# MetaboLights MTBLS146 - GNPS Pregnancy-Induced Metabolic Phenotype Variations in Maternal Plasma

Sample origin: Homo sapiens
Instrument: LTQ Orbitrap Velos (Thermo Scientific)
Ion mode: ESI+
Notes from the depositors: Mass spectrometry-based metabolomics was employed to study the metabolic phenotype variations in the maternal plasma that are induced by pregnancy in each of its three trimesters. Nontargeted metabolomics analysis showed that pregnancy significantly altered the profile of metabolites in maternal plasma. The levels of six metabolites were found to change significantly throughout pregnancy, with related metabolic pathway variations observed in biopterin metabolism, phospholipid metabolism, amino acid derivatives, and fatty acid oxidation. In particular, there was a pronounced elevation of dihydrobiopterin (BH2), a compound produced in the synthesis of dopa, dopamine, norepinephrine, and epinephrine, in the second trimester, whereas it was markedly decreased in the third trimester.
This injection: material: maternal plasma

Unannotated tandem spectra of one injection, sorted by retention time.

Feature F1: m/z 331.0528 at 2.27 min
225.119 | 14
269.143 | 30
271.120 | 4
273.122 | 10
287.103 | 100
287.814 | 4

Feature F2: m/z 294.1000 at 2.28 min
132.066 | 19
133.037 | 6
160.079 | 100
161.030 | 50
247.128 | 7
248.120 | 9

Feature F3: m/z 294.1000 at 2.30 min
132.128 | 18
133.109 | 8
160.104 | 100
161.080 | 66
247.179 | 7
248.168 | 9

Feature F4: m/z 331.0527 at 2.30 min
225.188 | 14
269.118 | 25
273.161 | 7
287.110 | 100
287.726 | 5
313.262 | 8

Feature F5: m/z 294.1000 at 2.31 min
132.123 | 19
133.121 | 8
160.128 | 100
161.113 | 76
247.189 | 6
248.136 | 11

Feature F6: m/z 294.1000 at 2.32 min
132.086 | 18
133.083 | 9
160.102 | 100
161.066 | 78
247.167 | 7
248.141 | 11

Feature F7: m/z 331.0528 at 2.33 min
225.063 | 11
269.194 | 31
287.124 | 100

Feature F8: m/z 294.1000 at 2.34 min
132.043 | 18
133.081 | 8
160.048 | 100
161.048 | 52
247.125 | 7
248.102 | 7

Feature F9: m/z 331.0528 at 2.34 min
225.100 | 14
269.107 | 27
287.117 | 100

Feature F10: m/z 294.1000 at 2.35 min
132.113 | 19
133.109 | 9
160.080 | 100
161.078 | 70
247.148 | 7
248.129 | 10

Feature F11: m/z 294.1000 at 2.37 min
132.144 | 18
133.126 | 9
160.118 | 100
161.092 | 75
247.205 | 6
248.194 | 12

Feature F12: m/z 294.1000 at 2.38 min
132.052 | 17
133.148 | 7
160.075 | 100
161.049 | 56
247.139 | 7
248.122 | 8

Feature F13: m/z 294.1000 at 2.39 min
132.105 | 17
133.093 | 7
160.047 | 100
161.059 | 54
247.154 | 8
248.140 | 8

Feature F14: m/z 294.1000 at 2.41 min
132.074 | 18
133.099 | 9
160.088 | 100
161.071 | 69
247.147 | 7
248.119 | 10

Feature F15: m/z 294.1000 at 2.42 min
132.095 | 18
133.176 | 10
160.062 | 100
161.039 | 72
247.087 | 6
248.084 | 11

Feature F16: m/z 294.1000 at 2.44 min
132.095 | 18
133.073 | 9
160.068 | 100
161.056 | 68
247.178 | 8
248.167 | 11

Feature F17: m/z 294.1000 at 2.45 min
132.082 | 18
133.088 | 7
160.057 | 100
161.076 | 57
247.110 | 7
248.158 | 9

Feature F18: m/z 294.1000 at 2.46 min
132.152 | 19
133.132 | 9
160.138 | 100
161.112 | 69
247.214 | 7
248.181 | 9

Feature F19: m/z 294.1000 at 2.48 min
132.084 | 20
133.084 | 10
160.087 | 100
161.053 | 77
247.100 | 7
248.144 | 13

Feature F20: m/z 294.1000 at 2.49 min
132.117 | 17
133.126 | 7
160.106 | 100
161.085 | 49
247.168 | 8
248.202 | 8

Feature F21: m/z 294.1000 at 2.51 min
132.107 | 16
133.141 | 9
160.096 | 100
161.076 | 60
247.162 | 7
248.151 | 10

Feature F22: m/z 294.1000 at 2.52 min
132.064 | 20
133.092 | 9
160.071 | 100
161.049 | 71
247.136 | 6
248.133 | 12

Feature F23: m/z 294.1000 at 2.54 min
132.088 | 19
133.088 | 10
160.056 | 100
161.045 | 75
247.124 | 6
248.133 | 11

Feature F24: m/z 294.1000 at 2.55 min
132.081 | 17
133.106 | 9
160.070 | 100
161.056 | 70
247.142 | 6
248.160 | 11

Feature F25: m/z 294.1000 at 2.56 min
132.084 | 17
133.060 | 7
160.070 | 100
161.055 | 55
247.111 | 6
248.156 | 9

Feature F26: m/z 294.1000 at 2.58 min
132.127 | 18
133.120 | 10
160.137 | 100
161.107 | 68
247.166 | 7
248.159 | 11

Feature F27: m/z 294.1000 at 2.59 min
132.085 | 18
133.097 | 10
160.075 | 100
161.043 | 78
247.108 | 6
248.165 | 11

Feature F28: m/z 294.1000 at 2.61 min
132.101 | 17
133.093 | 9
160.069 | 100
161.058 | 73
247.141 | 6
248.107 | 10

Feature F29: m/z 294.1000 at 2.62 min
132.079 | 17
133.091 | 7
160.075 | 100
161.046 | 58
247.150 | 7
248.131 | 8

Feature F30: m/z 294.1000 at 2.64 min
132.076 | 19
133.105 | 11
160.087 | 100
161.057 | 76
247.150 | 8
248.147 | 11

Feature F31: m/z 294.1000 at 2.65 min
132.117 | 19
133.147 | 9
160.087 | 100
161.094 | 68
247.146 | 7
248.168 | 11

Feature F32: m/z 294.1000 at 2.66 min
132.100 | 19
133.123 | 10
160.072 | 100
161.060 | 74
247.209 | 6
248.165 | 11

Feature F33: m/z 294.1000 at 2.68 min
132.106 | 18
133.093 | 9
160.111 | 100
161.067 | 75
247.145 | 7
248.177 | 12

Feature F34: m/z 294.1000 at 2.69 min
132.116 | 17
160.095 | 100
161.081 | 45
247.154 | 8
248.169 | 8

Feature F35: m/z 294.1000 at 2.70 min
132.085 | 18
133.072 | 10
160.034 | 100
161.058 | 78
247.100 | 7
248.118 | 12

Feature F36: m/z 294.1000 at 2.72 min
132.073 | 18
133.076 | 10
160.052 | 100
161.045 | 77
247.087 | 6
248.087 | 11

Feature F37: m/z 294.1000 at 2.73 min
132.101 | 17
133.112 | 9
160.108 | 100
161.074 | 67
247.149 | 7
248.139 | 11

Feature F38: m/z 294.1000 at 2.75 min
132.103 | 17
133.078 | 7
160.075 | 100
161.068 | 53
247.129 | 7
248.121 | 8

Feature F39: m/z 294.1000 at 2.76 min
132.099 | 19
133.109 | 9
160.053 | 100
161.052 | 73
247.182 | 7
248.121 | 11

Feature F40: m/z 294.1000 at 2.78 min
132.094 | 18
133.071 | 8
160.051 | 100
161.054 | 70
247.143 | 7
248.101 | 10

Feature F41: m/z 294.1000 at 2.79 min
132.143 | 18
133.114 | 10
160.113 | 100
161.103 | 73
247.157 | 6
248.170 | 13

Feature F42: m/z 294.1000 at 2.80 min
132.079 | 17
133.096 | 8
160.093 | 100
161.103 | 53
247.173 | 8
248.152 | 9

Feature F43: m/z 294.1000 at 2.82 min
132.078 | 18
133.066 | 7
160.093 | 100
161.058 | 58
247.113 | 7
248.140 | 8

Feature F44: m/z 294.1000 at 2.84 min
132.089 | 18
133.118 | 7
160.073 | 100
161.053 | 58
247.133 | 8
248.126 | 10

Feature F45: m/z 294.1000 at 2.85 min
132.118 | 18
133.118 | 7
160.069 | 100
161.076 | 52
247.126 | 8
248.164 | 8

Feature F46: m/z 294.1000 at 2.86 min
132.052 | 18
133.073 | 8
160.061 | 100
161.040 | 69
247.141 | 7
248.123 | 9

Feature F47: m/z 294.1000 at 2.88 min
132.053 | 19
133.076 | 8
160.047 | 100
161.034 | 55
247.083 | 7
248.144 | 9

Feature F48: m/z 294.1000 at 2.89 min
132.093 | 20
133.077 | 8
160.075 | 100
161.045 | 72
247.133 | 7
248.148 | 12

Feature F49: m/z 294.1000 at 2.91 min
132.127 | 18
133.147 | 9
160.131 | 100
161.089 | 69
247.137 | 8
248.119 | 10

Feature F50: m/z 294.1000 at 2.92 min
132.079 | 16
133.106 | 7
160.067 | 100
161.054 | 48
247.126 | 8
248.132 | 7

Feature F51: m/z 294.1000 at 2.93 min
132.074 | 18
133.077 | 10
160.048 | 100
161.043 | 75
247.123 | 6
248.126 | 11

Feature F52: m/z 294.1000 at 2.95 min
132.069 | 16
133.070 | 7
160.060 | 100
161.050 | 58
247.120 | 6
248.156 | 9

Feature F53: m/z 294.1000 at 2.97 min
132.096 | 16
133.097 | 7
160.062 | 100
161.094 | 58
247.116 | 8
248.153 | 9

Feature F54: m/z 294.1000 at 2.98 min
132.118 | 18
133.112 | 9
160.084 | 100
161.073 | 61
247.138 | 6
248.169 | 10

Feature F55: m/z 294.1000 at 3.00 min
132.092 | 18
133.093 | 10
160.088 | 100
161.067 | 69
247.121 | 6
248.138 | 11

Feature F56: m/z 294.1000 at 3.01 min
132.094 | 17
133.081 | 9
160.070 | 100
161.072 | 71
247.155 | 7
248.116 | 12

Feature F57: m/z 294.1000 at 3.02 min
132.097 | 18
133.106 | 9
160.075 | 100
161.070 | 75
247.156 | 8
248.170 | 11

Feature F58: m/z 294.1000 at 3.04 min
132.122 | 18
133.121 | 7
160.112 | 100
161.088 | 62
247.186 | 7
248.193 | 9

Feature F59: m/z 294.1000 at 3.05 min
132.102 | 17
133.091 | 8
160.046 | 100
161.052 | 65
247.150 | 7
248.138 | 10

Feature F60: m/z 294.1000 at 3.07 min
132.085 | 17
133.092 | 9
160.084 | 100
161.049 | 73
247.139 | 7
248.105 | 11
